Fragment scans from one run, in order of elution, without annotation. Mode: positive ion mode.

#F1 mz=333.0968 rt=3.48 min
MZ	63.9985	125.0597	133.0284	137.0597	153.0546	161.0232	163.0388	164.0436	165.0546	167.0338	181.0494	209.0442	227.0701	255.0649	259.0962	260.0999	287.0913	315.0869
Intensity	8	8	7	100	8	28	58	3	7	87	29	23	6	13	71	6	18	5

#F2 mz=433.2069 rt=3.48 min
MZ	55.0549	83.0496	83.0858	101.0601	111.0443	113.0599	127.0754	129.0546	155.0701	156.0735	173.0807	217.1069
Intensity	6	9	3	3	23	3	6	3	100	5	19	9

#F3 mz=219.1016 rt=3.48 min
MZ	129.0700	131.0855	134.9562	141.0698	157.0648	158.0731	159.0068	159.0804	169.0645	170.0725	174.0675	175.0753	186.0675	189.0909	190.0944	191.1067	201.0909	219.1013
Intensity	14	26	7	14	18	6	6	28	12	7	43	11	13	100	7	6	37	40

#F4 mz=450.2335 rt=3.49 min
MZ	111.0443	155.0701	156.0733	173.0809	217.1068	345.1539	433.2054
Intensity	15	100	2	24	15	2	6

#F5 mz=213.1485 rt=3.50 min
MZ	55.0549	67.0548	69.0705	71.0497	79.0546	81.0703	83.0860	87.0443	88.0761	93.0702	95.0858	97.0651	97.1015	107.0858	109.1014	125.0961	195.1378	213.1477
Intensity	19	19	7	66	10	21	33	10	13	15	10	100	65	21	15	52	29	45

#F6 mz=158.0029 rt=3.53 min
MZ	55.9351	72.9377	74.9380	76.9335	78.9975	88.9688	90.9481	97.0079	106.9922	107.9507	114.9715	115.9642	117.9596	125.0025	128.9507	135.9452	146.9611	153.9558
Intensity	21	3	5	2	20	3	5	30	100	4	3	12	6	96	25	13	7	4

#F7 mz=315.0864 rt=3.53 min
MZ	65.0024	69.0704	153.0178	163.0388	167.0344	180.0899	199.0758	227.0702	248.1519	255.0653	259.0960	260.0999	272.0667	283.0970	300.0625	301.0645	310.9804	315.0858
Intensity	5	1	1	18	1	2	1	2	2	4	21	2	1	2	35	2	1	100

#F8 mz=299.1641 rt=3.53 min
MZ	81.0702	95.0859	119.0859	131.0851	157.1012	171.1169	179.0338	185.0961	197.0451	199.1117	225.1636	227.1790	240.1488	253.1584	255.1738	256.1770	271.1696	299.1638
Intensity	2	3	1	1	3	2	3	4	1	1	3	1	1	3	22	3	1	100

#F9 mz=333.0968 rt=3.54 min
MZ	125.0598	133.0284	137.0596	153.0548	161.0229	163.0387	165.0543	167.0337	168.0370	181.0493	193.0493	209.0442	227.0700	255.0646	259.0961	260.0991	287.0908	315.0853
Intensity	7	8	66	6	6	76	8	100	4	23	4	18	9	13	90	6	22	6

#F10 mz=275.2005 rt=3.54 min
MZ	55.0548	67.0547	69.0704	81.0704	83.0858	91.0547	93.0701	95.0857	105.0703	107.0858	119.0857	131.0855	133.1012	145.1011	147.1167	161.1321	173.1326	275.2000
Intensity	24	21	19	44	18	48	28	29	67	25	79	24	95	24	100	28	22	90

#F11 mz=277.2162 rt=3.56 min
MZ	55.0549	67.0548	69.0705	71.0860	79.0547	81.0703	83.0859	93.0702	95.0857	105.0701	107.0857	109.1014	119.0856	121.1013	133.1011	135.1168	149.1325	277.2160
Intensity	37	57	38	30	53	60	26	100	44	26	75	30	36	47	31	48	31	64

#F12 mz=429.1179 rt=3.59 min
MZ	103.0546	130.0412	131.0492	145.0648	160.0518	161.0599	162.0674	163.0747	176.0468	178.0624	179.0338	179.0697	191.0700	192.0774	205.0494	207.0286	245.0437	337.0699
Intensity	11	12	72	12	10	18	62	13	14	10	26	19	100	33	20	11	15	39

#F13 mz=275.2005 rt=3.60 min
MZ	63.9551	63.9589	67.0548	79.0547	81.0703	91.0545	93.0703	95.0859	105.0701	107.0858	119.0857	121.1014	131.0855	133.1011	145.1009	147.1166	159.1162	275.1997
Intensity	28	28	29	30	59	48	41	40	82	40	88	28	34	100	35	62	27	97

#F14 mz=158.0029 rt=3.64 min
MZ	55.9351	72.9376	74.9380	78.9975	88.9688	90.9480	97.0079	106.9922	107.9506	114.9717	115.9642	117.9596	125.0026	128.9508	135.9452	146.9612	153.9557	158.0027
Intensity	20	3	4	19	3	4	32	99	4	3	12	5	100	24	12	7	4	2

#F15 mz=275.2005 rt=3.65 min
MZ	67.0548	69.0705	79.0546	81.0703	91.0546	93.0702	95.0859	105.0701	107.0857	109.1014	119.0856	121.1013	131.0855	133.1012	145.1009	147.1168	159.1167	275.2000
Intensity	28	22	24	54	54	37	31	80	40	20	79	22	25	100	30	43	22	69

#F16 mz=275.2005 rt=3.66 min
MZ	55.0549	67.0548	69.0704	79.0547	81.0703	91.0546	93.0702	95.0859	105.0701	107.0857	119.0857	121.1013	131.0855	133.1011	145.1010	147.1166	159.1166	275.2002
Intensity	18	26	23	23	52	42	31	30	75	32	73	23	23	100	27	51	19	84

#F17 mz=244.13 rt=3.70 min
MZ	54.8977	81.0700	94.0350	96.9964	107.0859	115.9643	116.9725	142.1592	143.1627	166.9955	184.9696	185.0060	203.1043	210.8841	233.8998	238.8798
Intensity	3	4	4	4	5	6	6	9	19	29	6	19	100	4	8	8

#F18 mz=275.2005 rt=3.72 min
MZ	69.0705	79.0547	81.0703	91.0547	93.0703	95.0861	105.0702	107.0857	119.0858	121.1013	131.0855	133.1013	145.1014	147.1168	159.1168	161.1327	163.1120	275.2004
Intensity	25	30	42	53	37	24	92	32	73	23	30	99	28	80	26	22	22	100

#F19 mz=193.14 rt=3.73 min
MZ	72.0449	100.0760	119.0493	120.0526	193.1417
Intensity	4	8	100	16	11

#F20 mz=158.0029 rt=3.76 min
MZ	55.9351	72.9377	74.9381	76.9335	78.9975	88.9689	90.9480	97.0079	106.9922	107.9506	114.9717	115.9642	117.9596	125.0026	128.9508	135.9453	146.9612	153.9558
Intensity	17	3	5	2	20	3	4	30	100	3	3	13	5	93	22	11	5	3

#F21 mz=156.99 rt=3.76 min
MZ	53.9398	61.0113	72.9375	74.9381	78.9975	92.9484	97.0079	106.9922	110.0712	113.9639	114.9657	115.9642	116.0055	125.0026	126.9553	133.9500	133.9745	144.9656
Intensity	4	3	3	27	18	8	30	88	4	4	3	85	3	100	7	3	15	2

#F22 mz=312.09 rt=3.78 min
MZ	72.9376	81.0702	90.9480	98.0968	187.0054	193.0488	205.0155	225.0207	243.0309	245.0472	261.0415	262.0440	271.0613	289.0729
Intensity	3	2	4	8	15	4	2	19	26	3	100	4	10	36

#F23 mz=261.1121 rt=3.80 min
MZ	57.0705	123.0233	135.0231	141.0696	153.0335	159.0803	169.0647	174.0671	175.0748	186.0672	189.0909	192.9621	201.0909	202.0943	205.1018	219.1013	221.0959	249.1273
Intensity	13	19	60	13	24	12	10	10	10	19	48	11	100	5	4	57	4	22

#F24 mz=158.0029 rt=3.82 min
MZ	55.9351	72.9376	74.9380	78.9975	88.9688	90.9481	97.0079	106.9922	107.9507	114.9719	115.9643	117.9597	125.0026	128.9508	133.9745	135.9453	146.9612	153.9557
Intensity	17	3	6	19	3	4	30	100	4	3	14	6	100	22	2	12	5	3

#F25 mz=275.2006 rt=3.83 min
MZ	55.0548	55.9349	67.0548	69.0703	79.0546	81.0704	91.0547	93.0702	95.0858	105.0702	107.0857	119.0856	131.0855	133.1010	145.1013	147.1167	159.1170	275.2001
Intensity	21	23	33	27	30	66	48	39	32	83	40	80	23	100	24	58	31	78

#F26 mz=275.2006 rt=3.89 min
MZ	67.0549	69.0705	79.0547	81.0704	91.0546	93.0703	95.0859	105.0702	107.0859	119.0857	121.1013	131.0857	133.1012	145.1012	147.1168	159.1168	161.1322	275.2004
Intensity	24	20	26	37	47	35	24	82	33	69	20	25	100	29	70	22	22	89

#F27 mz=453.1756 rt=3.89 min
MZ	55.0549	83.0496	111.0443	113.0601	127.0755	133.0282	149.0233	155.0702	156.0734	177.0546	193.0495	194.0528	237.0756	238.0786	255.0862	281.1017	365.1216	409.1499
Intensity	7	16	23	3	8	4	31	91	5	3	100	6	32	3	13	24	3	4

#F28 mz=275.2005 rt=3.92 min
MZ	55.0550	67.0548	69.0705	79.0548	81.0704	91.0547	93.0703	95.0859	105.0702	107.0858	119.0857	121.1013	131.0855	133.1012	145.1012	147.1168	159.1171	275.2003
Intensity	27	26	29	26	41	50	39	33	83	40	76	27	28	100	32	67	22	73

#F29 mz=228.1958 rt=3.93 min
MZ	55.0549	67.0548	69.0704	81.0704	83.0860	93.0701	95.0859	97.1016	109.1014	111.0808	119.0857	121.1014	123.1170	133.1010	137.0963	142.9498	147.1167	175.1481
Intensity	17	37	22	44	40	11	100	23	58	5	10	8	12	17	9	8	8	17

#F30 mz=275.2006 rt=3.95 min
MZ	67.0549	69.0705	79.0547	81.0704	91.0546	93.0702	95.0859	105.0702	107.0858	119.0857	121.1014	131.0857	133.1012	145.1011	147.1168	159.1165	161.1323	275.2003
Intensity	31	24	25	54	47	41	35	80	34	84	24	29	100	32	72	22	24	91

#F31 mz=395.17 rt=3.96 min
MZ	64.0419	96.0809	98.0968	182.1537	311.1169	312.1186	335.1782
Intensity	17	4	100	18	57	5	4

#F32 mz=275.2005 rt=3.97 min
MZ	55.0550	67.0549	69.0705	79.0547	81.0704	91.0547	93.0703	95.0859	105.0702	107.0858	119.0857	121.1014	131.0856	133.1012	145.1010	147.1167	159.1169	275.2006
Intensity	27	35	28	32	54	52	46	32	86	38	80	24	24	100	26	65	24	57

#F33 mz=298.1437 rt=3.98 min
MZ	79.0547	91.0545	105.0338	106.0370	117.0700	118.0734	122.0601	134.0963	176.1071	179.0338	197.0443	238.1224	239.1259	256.1323
Intensity	6	6	100	3	76	3	24	8	3	25	9	86	6	4

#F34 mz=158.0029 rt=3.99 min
MZ	55.9351	72.9377	74.9381	78.9975	90.9481	95.0496	97.0079	102.0916	106.9922	107.9506	114.9717	115.9642	117.9596	125.0026	128.9508	135.9453	146.9612	153.9558
Intensity	16	3	6	21	4	3	28	8	100	3	3	14	7	88	19	10	5	3

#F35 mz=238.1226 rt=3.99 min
MZ	79.0547	91.0546	105.0337	106.0369	117.0700	118.0733	122.0601	238.1223
Intensity	10	2	88	3	100	5	34	82

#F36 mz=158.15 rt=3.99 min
MZ	55.9351	72.9376	78.9975	88.9689	90.9480	95.0494	97.0079	102.0915	106.9921	107.9507	114.9717	117.9596	125.0025	128.9507	135.9453	146.9611	153.9557	158.1538
Intensity	22	4	21	3	5	3	30	9	100	4	3	9	99	26	13	7	4	19

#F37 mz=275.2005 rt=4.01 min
MZ	55.0549	67.0548	69.0705	79.0546	81.0703	91.0547	93.0703	95.0859	105.0701	107.0858	119.0857	121.1014	131.0855	133.1012	145.1012	147.1167	159.1165	275.2002
Intensity	19	23	19	17	42	49	30	32	81	28	79	15	26	100	27	68	20	88

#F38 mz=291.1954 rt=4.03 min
MZ	55.0550	67.0548	79.0547	81.0704	83.0860	93.0703	97.1016	107.0858	109.0652	117.0702	119.0857	121.0650	131.0857	135.0805	145.1011	147.0805	161.0961	273.1852
Intensity	43	40	59	83	36	48	45	50	41	49	100	41	49	81	68	81	38	36

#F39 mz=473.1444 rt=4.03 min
MZ	133.0287	149.0233	150.0267	175.0390	193.0495	194.0524	219.0654	263.0924	341.0654	342.0680	343.0811	359.0760	360.0786	385.0917	386.0943	429.1178	430.1211	473.1447
Intensity	3	100	5	16	51	3	5	3	53	6	3	32	4	60	8	24	5	8

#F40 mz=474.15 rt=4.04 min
MZ	133.0283	149.0232	150.0266	175.0389	176.0424	193.0495	194.0531	219.0655	263.0909	341.0655	342.0687	359.0759	360.0788	385.0915	386.0953	429.1183	430.1214
Intensity	3	100	12	13	2	50	8	4	3	42	15	27	10	44	17	18	9

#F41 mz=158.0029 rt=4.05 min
MZ	55.9351	72.9377	74.9381	78.9976	88.9689	90.9482	97.0080	102.0917	106.9923	107.9509	115.9643	117.9598	125.0027	128.9509	130.0081	135.9454	146.9613	153.9558
Intensity	17	3	6	20	3	4	27	6	100	3	14	7	88	20	2	9	4	3

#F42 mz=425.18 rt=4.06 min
MZ	81.9820	274.0839	314.9230	403.8746	407.1735	425.1830
Intensity	4	7	3	3	7	100

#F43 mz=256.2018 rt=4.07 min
MZ	60.0451	69.0705	84.0563	85.0402	102.0666	120.0771	134.9560	170.1289	178.9087	188.1395	238.1915	256.2019
Intensity	11	54	10	11	100	24	2	35	2	51	18	39

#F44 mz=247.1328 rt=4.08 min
MZ	69.0705	81.0703	93.0704	95.0859	97.0651	105.0702	107.0857	119.0858	121.1012	131.0854	133.1014	147.0442	147.1170	161.0958	173.1323	175.1481	224.9274	247.1335
Intensity	56	20	67	23	17	44	35	100	14	20	81	26	14	23	52	96	20	17

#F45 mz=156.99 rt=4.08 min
MZ	53.9399	61.0113	72.9378	74.9382	78.9976	92.9486	97.0080	102.0916	106.9924	110.0716	113.9638	114.9657	115.9644	125.0027	126.9555	133.9501	133.9747	148.0185
Intensity	4	2	4	30	17	8	34	3	92	3	3	2	89	100	6	3	17	2

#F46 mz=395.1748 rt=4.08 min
MZ	85.0654	98.0969	182.1542	311.1173
Intensity	2	100	14	44

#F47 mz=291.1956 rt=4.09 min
MZ	57.0342	67.0548	79.0547	81.0703	91.0546	93.0703	95.0861	105.0703	107.0859	109.0650	117.0702	119.0856	131.0854	135.0803	145.1008	147.0802	149.0960	157.1010
Intensity	100	49	31	45	54	41	29	41	37	41	47	51	42	67	37	30	29	27

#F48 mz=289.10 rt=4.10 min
MZ	107.0494	119.0494	120.0526	123.0443	124.0474	147.0441	148.0474	149.0493	166.0580	167.0339	168.0372	169.0386	185.0442	186.0478	289.0970
Intensity	3	5	4	4	3	65	80	8	2	96	100	18	2	2	16

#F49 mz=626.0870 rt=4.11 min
MZ	147.0441	264.9794	357.0057	358.0125	359.0210	377.0310	387.0164	393.0055	412.9952	477.0262	479.0423	485.0316	487.0466	498.0600	505.0207	506.0269	507.0371	626.0868
Intensity	38	7	19	7	18	5	9	24	24	5	7	19	7	5	19	8	11	100

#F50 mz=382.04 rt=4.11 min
MZ	222.9671	236.9848	240.9795	258.9900	285.0210	313.0157	317.0109	341.0107	358.0240	359.0216	360.0249	373.0006	377.0322	378.0360
Intensity	3	6	60	23	3	3	2	25	3	100	7	2	31	3

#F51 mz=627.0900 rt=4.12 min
MZ	147.0442	264.9793	357.0056	358.0116	359.0212	377.0324	387.0161	393.0059	394.0088	412.9957	479.0432	485.0321	486.0366	487.0473	505.0203	506.0276	507.0369	627.0902
Intensity	93	18	44	20	44	15	16	44	16	46	18	29	18	13	35	23	29	100

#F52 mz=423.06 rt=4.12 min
MZ	147.0440	240.9793	258.9893	341.0098	358.0228	359.0213	360.0242	369.0058	372.9975	376.0348	377.0317	378.0348	382.0377	387.0170
Intensity	3	18	6	17	3	100	12	5	3	3	38	3	6	5

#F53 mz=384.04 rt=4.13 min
MZ	238.9839	240.9794	241.9815	245.0103	256.0723	260.9887	285.0047	300.9993	312.9995	315.0152	316.0177	331.0102	333.0257	342.0126	360.0231	361.0223	378.0337	379.0315
Intensity	7	11	9	5	35	6	5	5	18	100	6	11	73	6	27	9	8	6

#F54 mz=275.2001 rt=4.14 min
MZ	67.0548	81.0704	91.0546	93.0703	95.0857	105.0702	107.0858	119.0857	121.1011	131.0854	133.1012	145.1013	147.1167	159.1167	161.1324	224.9845	252.9793	275.2003
Intensity	35	45	45	40	34	84	32	80	24	26	100	33	71	29	23	23	28	95

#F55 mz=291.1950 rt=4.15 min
MZ	55.0549	67.0549	79.0548	81.0704	83.0859	91.0546	93.0702	95.0858	97.1015	105.0703	107.0860	119.0859	131.0855	135.0807	145.1016	147.0804	161.0960	273.1858
Intensity	42	42	52	64	42	42	44	45	42	40	49	100	36	37	51	76	42	36

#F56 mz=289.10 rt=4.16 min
MZ	107.0494	119.0494	120.0527	123.0442	124.0476	147.0441	148.0474	149.0495	167.0339	168.0372	169.0387	185.0445	186.0481	190.0580	289.0969
Intensity	2	5	4	3	3	65	77	9	98	100	18	2	2	2	15

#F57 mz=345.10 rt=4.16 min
MZ	107.0495	119.0494	163.0389	167.0339	168.0371	181.0497	209.0444	226.2164	229.0858	241.2357	257.0807	285.0755
Intensity	7	5	19	100	4	2	4	51	29	3	22	12

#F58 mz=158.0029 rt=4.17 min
MZ	55.9351	63.0028	72.9377	74.9381	76.9335	78.9976	90.9481	97.0080	102.0917	106.9923	107.9508	114.9718	115.9643	117.9597	125.0027	128.9509	135.9454	146.9614
Intensity	15	2	3	7	2	20	3	27	6	100	3	3	15	8	87	18	9	4

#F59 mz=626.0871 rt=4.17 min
MZ	147.0440	150.9783	161.0568	358.0098	359.0189	393.0049	412.9941	418.3391	469.6750	479.0443	485.0325	505.0231	507.0359	626.0884
Intensity	44	6	7	6	22	34	24	8	7	9	11	14	9	100

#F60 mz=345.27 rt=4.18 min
MZ	107.0495	119.0493	163.0390	167.0339	168.0372	209.0446	226.2166	229.0859	230.0894	257.0807	258.0833	285.0754
Intensity	5	5	19	100	5	4	7	28	2	22	2	11

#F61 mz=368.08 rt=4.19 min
MZ	55.0549	64.0411	64.0447	67.0548	81.0702	95.0865	107.0853	142.1181	161.9248	167.0346	179.0344	325.0646	327.0450	339.0106	343.0748	345.0541	346.0559	359.0728
Intensity	3	5	33	5	5	3	3	2	3	5	4	12	5	3	100	85	4	3

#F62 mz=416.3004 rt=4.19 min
MZ	67.0547	81.0708	97.9657	98.0969	118.1342	134.1171	182.1540	231.9990	338.9938	344.0773	357.0056	358.0078	375.0150	405.8764
Intensity	4	4	4	6	4	4	5	4	4	7	100	16	20	4

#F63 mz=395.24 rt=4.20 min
MZ	98.0968	99.1001	182.1534	311.1167	312.1210	334.2044	335.2174	355.0072	395.2397
Intensity	100	2	14	46	5	2	13	5	23

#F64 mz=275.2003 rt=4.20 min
MZ	55.0549	67.0548	69.0705	79.0547	81.0704	91.0546	93.0703	95.0859	105.0701	107.0859	119.0857	121.1013	131.0853	133.1011	145.1009	147.1167	161.1324	275.2001
Intensity	17	21	19	26	36	45	34	28	70	31	71	27	20	100	29	48	15	73

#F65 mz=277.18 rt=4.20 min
MZ	55.0549	67.0548	69.0704	79.0547	81.0704	83.0860	93.0703	95.0859	107.0858	109.0651	109.1015	111.0443	119.0857	121.1012	133.1012	135.1169	137.0597	147.1167
Intensity	7	11	8	10	23	6	20	13	15	7	6	11	7	10	9	10	100	8

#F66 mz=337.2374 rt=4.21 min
MZ	67.0548	81.0704	83.0860	93.0704	95.0859	105.0704	107.0858	109.1016	111.0807	121.1014	133.1010	139.1117	147.1168	149.0233	149.1327	151.1119	165.1275	277.2159
Intensity	59	88	68	63	59	37	44	44	94	46	51	35	82	54	51	37	84	100

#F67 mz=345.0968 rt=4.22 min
MZ	107.0495	119.0494	163.0390	167.0339	168.0379	181.0499	209.0450	226.2157	229.0859	241.2349	257.0805	285.0753
Intensity	6	5	21	100	3	2	3	3	28	6	24	11

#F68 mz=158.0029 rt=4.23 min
MZ	55.9351	72.9377	74.9381	76.9336	78.9976	90.9482	97.0080	102.0918	106.9923	107.9507	115.9643	117.9597	125.0027	128.9509	130.0085	133.9746	135.9454	146.9613
Intensity	14	2	7	3	20	3	27	5	100	3	18	8	91	17	3	3	10	5

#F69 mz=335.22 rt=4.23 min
MZ	67.0549	69.0705	79.0546	81.0705	91.0547	93.0704	95.0858	105.0702	107.0856	109.1012	119.0857	121.1015	131.0858	133.1012	145.1012	147.1167	159.1170	275.2003
Intensity	20	21	19	45	49	27	27	72	28	17	63	26	26	100	31	41	21	60

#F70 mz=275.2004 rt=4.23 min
MZ	55.0549	67.0549	69.0705	79.0548	81.0704	91.0546	93.0703	95.0858	105.0702	107.0858	119.0857	121.1013	131.0855	133.1012	137.0597	145.1010	147.1169	275.2002
Intensity	22	31	22	27	60	37	41	37	66	33	64	24	22	79	100	24	47	50

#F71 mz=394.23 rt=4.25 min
MZ	57.0705	81.0703	83.0108	93.0700	98.0968	109.1014	182.1538	195.0993	235.1306	236.1343	273.1274	311.1176	315.1913	333.2032	334.2055	371.0048	390.0158	394.2265
Intensity	3	5	14	3	100	3	16	16	34	4	3	60	4	47	21	17	4	11

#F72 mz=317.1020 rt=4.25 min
MZ	125.0232	137.0595	145.0284	149.0597	163.0390	165.0553	167.0339	168.0370	177.0546	178.0579	185.0446	193.0495	201.0550	271.0599	317.1015
Intensity	2	5	5	3	8	3	78	3	100	5	4	8	2	9	11

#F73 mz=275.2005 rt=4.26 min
MZ	55.0550	67.0549	79.0548	81.0705	91.0547	93.0703	95.0860	105.0702	107.0858	119.0858	121.1014	131.0856	133.1013	145.1012	147.1169	159.1168	161.1324	275.2006
Intensity	23	30	25	52	49	37	34	78	28	70	26	26	100	26	58	24	21	86

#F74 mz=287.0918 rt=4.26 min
MZ	119.0495	120.0529	123.0447	147.0442	163.0391	164.0425	165.0439	167.0341	168.0375	169.0388	212.0792	229.0861	230.0896	231.0921	258.0843	259.0903
Intensity	5	3	2	38	37	44	7	62	13	2	2	20	100	23	17	4

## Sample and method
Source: Euphorbiaceae
MS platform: Q-Exactive Plus
Preparation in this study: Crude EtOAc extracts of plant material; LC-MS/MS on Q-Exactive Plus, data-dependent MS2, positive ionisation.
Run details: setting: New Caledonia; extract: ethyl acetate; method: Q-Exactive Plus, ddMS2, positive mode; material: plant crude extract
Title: New Caledonian Euphorbiaceae part2
